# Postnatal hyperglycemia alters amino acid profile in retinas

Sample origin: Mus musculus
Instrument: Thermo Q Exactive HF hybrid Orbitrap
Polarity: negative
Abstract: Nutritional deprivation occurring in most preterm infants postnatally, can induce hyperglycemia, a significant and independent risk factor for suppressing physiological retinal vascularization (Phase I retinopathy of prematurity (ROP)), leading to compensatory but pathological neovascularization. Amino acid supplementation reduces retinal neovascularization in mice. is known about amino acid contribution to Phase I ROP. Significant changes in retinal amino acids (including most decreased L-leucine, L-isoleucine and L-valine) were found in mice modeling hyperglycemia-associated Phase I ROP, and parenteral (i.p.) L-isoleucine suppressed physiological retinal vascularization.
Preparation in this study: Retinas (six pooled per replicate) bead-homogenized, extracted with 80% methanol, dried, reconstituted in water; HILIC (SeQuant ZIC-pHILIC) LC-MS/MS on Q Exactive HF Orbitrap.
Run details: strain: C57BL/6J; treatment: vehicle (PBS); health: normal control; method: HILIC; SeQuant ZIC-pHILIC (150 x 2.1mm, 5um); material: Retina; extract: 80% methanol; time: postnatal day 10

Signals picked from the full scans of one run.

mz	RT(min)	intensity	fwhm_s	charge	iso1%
125.990	8.12	3.1e4	14	-	-
249.007	8.12	2.5e4	15	-	-
315.039	8.12	2.5e4	11	-	-
226.083	8.12	2.1e4	15	-	-
79.956	8.12	2.0e4	11	-	-
336.898	8.12	2.0e4	18	-	-
106.980	8.12	2.0e4	12	-	-
352.133	8.12	1.8e4	14	-	-
215.022	8.14	1.2e5	15	-	-
351.063	8.14	5.5e4	12	1	14
148.011	8.14	2.8e4	9	-	-
216.098	8.14	2.5e4	14	-	-
188.992	8.16	2.9e4	13	-	-
217.107	8.16	1.8e4	13	-	-
259.129	8.18	1.5e5	16	1	11
89.039	8.18	4.1e4	34	-	-
395.109	8.18	2.4e4	13	-	-
175.061	8.18	2.1e4	10	-	-
157.051	8.18	2.0e4	9	-	-
317.018	8.20	1.2e5	12	1	9
185.021	8.20	9.6e4	15	-	-
265.057	8.20	7.5e4	24	1	15
340.070	8.20	5.4e4	15	1	16
298.079	8.20	2.5e4	12	-	-
322.060	8.20	1.8e4	21	-	-
299.007	8.20	1.7e4	15	-	-
446.168	8.23	6.4e4	11	1	20
331.028	8.23	2.7e4	16	-	-
381.067	8.23	2.6e4	11	-	-
215.066	8.23	2.0e4	16	-	-
189.076	8.25	1.3e5	16	1	9
179.012	8.25	2.5e4	15	-	-
91.039	8.27	4.1e4	14	-	-
377.098	8.27	4.0e4	16	1	23
158.044	8.27	2.3e4	16	-	-
136.039	8.27	2.1e4	19	-	-
399.080	8.27	1.8e4	15	-	-
468.150	8.29	2.6e4	12	-	-
151.058	8.32	1.1e5	11	-	-
243.146	8.32	4.4e4	16	-	-
